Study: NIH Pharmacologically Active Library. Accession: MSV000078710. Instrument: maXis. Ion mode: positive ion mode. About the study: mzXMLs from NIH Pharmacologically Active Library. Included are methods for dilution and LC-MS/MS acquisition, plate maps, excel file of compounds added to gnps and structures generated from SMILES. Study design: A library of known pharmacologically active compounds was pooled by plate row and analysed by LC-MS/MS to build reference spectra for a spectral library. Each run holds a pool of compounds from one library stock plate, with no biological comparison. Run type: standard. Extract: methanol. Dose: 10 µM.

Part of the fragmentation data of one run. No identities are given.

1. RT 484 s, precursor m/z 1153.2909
90.932 16
285.011 19
287.015 19
300.064 18
332.892 15
345.016 15
355.066 27
356.070 23
357.071 20
358.067 24
360.069 15
361.024 19
363.028 17
429.101 20
432.082 16
447.124 20
485.480 16
487.351 23
488.405 15
686.423 15
1151.287 89
1153.287 100

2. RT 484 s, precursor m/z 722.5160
326.122 2
383.137 4
423.263 2
439.203 4
440.212 3
481.268 2
482.266 2
495.266 13
496.259 4
497.275 4
551.324 4
552.334 2
607.393 7
608.404 3
609.405 2
663.461 2
685.434 100
685.894 2
686.436 18
719.464 2
720.479 3
720.514 3

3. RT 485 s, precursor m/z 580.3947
102.094 3
103.055 3
106.069 4
107.073 8
118.088 2
122.039 2
122.098 100
123.096 15
124.087 30
129.988 2
219.175 2
220.214 2
251.044 3
291.114 2
347.186 3
370.249 2
378.195 3
385.185 2
466.223 2
485.378 2
536.380 2
540.490 2

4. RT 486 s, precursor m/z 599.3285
110.062 1
110.104 2
119.037 2
137.112 2
138.109 1
138.128 1
220.187 2
242.847 1
294.054 1
314.863 1
332.845 2
413.431 1
415.469 1
444.163 1
449.055 1
460.180 2
486.765 1
512.296 2
545.843 2
596.468 1
597.413 2
599.323 100

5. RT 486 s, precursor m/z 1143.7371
223.063 15
267.001 18
281.052 16
282.047 11
285.010 14
299.061 25
300.056 14
341.019 21
342.019 10
355.069 49
356.068 24
357.071 19
359.029 28
371.098 28
374.077 10
415.028 14
429.086 19
481.283 31
482.282 16
685.433 100
686.435 55
687.436 14

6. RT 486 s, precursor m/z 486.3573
94.065 53
117.076 36
129.990 40
131.937 52
160.128 40
161.127 48
184.893 39
217.195 37
244.083 36
254.138 37
261.065 42
265.067 36
266.069 44
317.129 39
321.122 92
373.191 43
374.218 52
377.189 63
429.261 49
483.295 57
483.407 40
486.358 100

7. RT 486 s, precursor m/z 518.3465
129.983 16
132.088 13
146.102 15
191.942 13
209.133 13
228.958 13
235.046 36
236.048 14
291.116 35
347.180 62
348.176 22
350.435 13
375.306 13
399.409 13
403.241 15
478.327 13
481.165 13
481.286 100
482.266 14
499.449 13
507.536 16
515.436 19

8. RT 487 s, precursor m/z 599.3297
108.081 2
133.106 2
135.104 3
177.134 2
191.061 2
192.188 2
193.191 2
203.891 3
205.004 2
232.150 3
234.180 2
252.096 2
311.285 2
329.188 2
422.235 2
456.934 2
485.370 2
494.560 2
580.296 2
597.395 4
597.506 2
599.326 100

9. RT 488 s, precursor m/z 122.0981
52.968 24
92.036 12
92.050 26
93.058 28
106.067 100
107.074 92
108.077 25
122.096 50

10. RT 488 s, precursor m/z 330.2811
91.057 3
126.103 3
174.109 3
225.266 3
227.104 3
230.155 7
235.299 4
240.274 4
242.042 3
244.168 8
245.170 5
273.223 3
279.768 3
286.211 3
299.215 4
300.232 6
301.239 8
314.249 34
315.252 23
316.260 7
317.284 3
330.278 100

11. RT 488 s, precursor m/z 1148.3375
147.061 24
149.045 16
150.043 17
221.083 19
223.065 33
225.048 20
267.000 29
281.052 42
285.009 38
299.064 38
300.054 20
301.054 21
341.018 67
355.069 100
356.070 53
357.066 54
359.030 80
361.027 25
371.101 51
372.103 19
429.087 33
431.088 20

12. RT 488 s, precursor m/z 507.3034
71.047 24
99.945 25
131.088 24
189.020 17
233.264 24
236.173 17
259.105 17
273.173 17
276.029 21
295.147 17
325.317 17
342.206 18
353.205 24
355.228 20
366.228 18
401.416 21
480.528 18
489.549 29
504.301 19
505.336 84
505.396 24
507.301 100

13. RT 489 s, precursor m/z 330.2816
80.913 4
94.957 4
128.826 4
131.113 4
148.113 6
174.094 4
215.090 4
230.156 15
258.178 5
259.198 4
260.192 5
287.242 4
300.171 4
300.231 15
301.230 4
303.313 4
314.199 4
314.249 54
315.254 22
317.266 4
328.127 4
330.279 100

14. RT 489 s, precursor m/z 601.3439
61.989 3
98.989 2
137.010 3
171.126 3
235.039 2
255.237 3
324.241 3
380.246 3
388.338 3
390.034 2
445.284 2
456.717 3
488.044 3
525.854 3
579.870 3
581.510 3
596.294 3
598.215 2
598.877 3
599.325 21
599.532 3
601.340 100

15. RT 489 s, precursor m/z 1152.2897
147.061 18
223.062 20
266.999 20
281.046 13
282.054 13
285.013 14
287.014 11
299.060 17
300.062 15
301.061 21
341.022 11
355.075 33
356.069 22
357.067 24
358.064 13
359.029 25
360.029 18
429.081 20
431.089 15
432.089 11
449.118 11
1152.275 100

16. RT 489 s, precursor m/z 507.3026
125.132 27
135.118 27
158.158 34
173.128 30
182.109 29
184.893 27
195.137 27
195.168 28
307.808 29
314.196 27
321.327 32
334.019 29
367.867 31
392.218 27
424.516 38
469.377 40
487.819 44
492.353 29
505.330 100
505.424 29
505.466 58
505.512 29

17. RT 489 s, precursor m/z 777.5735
109.085 10
199.980 11
300.178 12
344.980 12
348.003 12
383.135 11
439.199 13
439.340 14
441.323 10
442.364 12
459.409 10
490.306 11
495.260 19
511.337 15
529.864 12
562.973 10
601.337 11
735.527 12
763.473 11
770.959 11
775.181 12
777.570 100

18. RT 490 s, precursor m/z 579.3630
101.063 14
145.098 14
147.122 15
151.034 16
156.162 14
157.088 15
217.000 17
222.111 14
239.086 20
259.049 23
315.115 41
316.118 21
317.118 19
337.099 40
393.157 48
394.163 28
449.222 100
450.227 43
505.280 50
506.285 51
509.314 15
579.370 19

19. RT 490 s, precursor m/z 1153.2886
108.057 6
125.121 5
223.079 9
251.976 6
286.988 6
343.018 7
344.003 6
355.066 13
356.069 13
357.060 6
358.078 10
359.081 6
371.091 8
372.100 9
415.036 6
429.094 7
575.407 6
878.323 5
1115.633 5
1151.283 74
1151.498 6
1153.275 100

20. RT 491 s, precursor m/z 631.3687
109.081 8
123.040 8
149.127 10
156.072 11
157.077 100
158.080 17
158.960 10
171.107 9
207.095 8
207.124 10
207.167 9
239.115 9
274.230 11
275.124 9
411.165 13
414.375 8
534.538 8
577.476 9
582.134 9
589.444 8
590.437 8
628.861 8

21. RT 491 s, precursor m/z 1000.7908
225.054 4
355.065 5
363.167 4
366.666 4
383.142 7
421.225 3
439.202 22
440.210 10
441.194 3
495.265 100
496.273 30
497.261 8
551.330 71
552.331 20
553.329 7
605.236 4
607.389 73
608.390 26
609.389 9
663.453 50
664.453 27
665.452 4

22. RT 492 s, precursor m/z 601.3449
59.952 25
98.985 23
179.012 17
225.038 18
227.044 19
235.058 19
262.222 15
329.159 16
330.862 17
361.391 16
369.369 17
394.322 16
436.762 17
451.315 15
532.851 17
564.436 20
582.960 16
598.890 15
599.313 21
599.496 36
599.529 20
601.340 100

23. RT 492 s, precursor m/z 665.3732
96.048 3
123.104 4
176.059 52
190.072 4
191.082 100
192.085 15
251.046 5
307.108 5
311.289 4
327.074 5
439.200 8
443.171 7
444.175 5
495.262 12
496.275 5
551.321 7
608.375 4
649.338 11
650.340 7
662.453 4
663.445 5
665.371 25

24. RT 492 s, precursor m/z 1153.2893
223.070 7
226.044 8
239.103 6
281.053 6
299.063 7
301.062 10
341.021 7
342.017 6
355.067 11
357.073 32
359.028 9
359.080 7
361.023 7
371.112 6
372.099 9
374.114 9
447.128 6
489.430 7
1136.672 6
1151.282 82
1151.762 6
1153.280 100

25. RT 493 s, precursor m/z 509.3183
122.101 7
123.124 6
129.990 6
135.118 6
158.967 6
168.134 5
171.136 7
199.148 6
253.140 5
287.176 12
298.700 6
320.144 6
336.793 6
389.453 6
469.379 14
506.334 7
506.434 11
507.313 13
507.345 8
507.426 6
507.465 7
509.315 100

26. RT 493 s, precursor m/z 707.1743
149.045 10
171.113 6
208.036 5
211.009 5
225.043 8
227.045 8
228.038 5
234.222 5
285.012 7
299.060 8
301.053 8
326.985 5
343.014 5
355.067 11
356.066 6
357.071 10
361.024 5
367.188 5
553.374 6
591.376 6
661.453 7
707.166 100

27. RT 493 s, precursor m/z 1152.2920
147.060 8
207.037 9
221.081 9
223.065 11
267.001 14
286.009 11
299.063 18
300.059 11
343.013 8
355.071 43
356.071 17
357.069 35
358.070 18
359.029 15
371.098 8
373.093 13
375.086 8
415.042 9
430.086 16
431.087 14
447.121 9
1152.282 100

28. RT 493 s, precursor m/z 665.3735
93.901 27
122.101 31
148.120 30
191.083 100
219.175 27
281.061 28
283.127 29
312.298 42
341.008 40
383.138 88
384.145 56
439.206 74
440.205 61
495.262 37
496.265 41
551.327 91
552.332 55
602.453 28
607.370 39
650.336 27
662.454 30
663.448 45

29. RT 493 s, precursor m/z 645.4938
121.100 6
131.862 6
157.073 7
175.085 6
187.998 6
203.085 6
206.205 7
229.193 7
239.149 6
309.224 6
329.166 6
394.148 6
465.032 6
466.342 7
489.320 6
521.377 6
586.758 7
593.391 8
642.525 6
643.267 9
643.424 6
645.488 100

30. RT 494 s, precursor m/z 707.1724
150.049 7
150.125 7
151.044 9
225.048 12
226.043 12
228.036 10
267.997 9
286.007 7
299.059 12
341.003 9
342.014 10
356.079 9
357.062 7
386.118 7
650.105 10
680.686 8
692.776 8
703.419 9
704.842 9
705.476 9
705.496 8
707.167 100
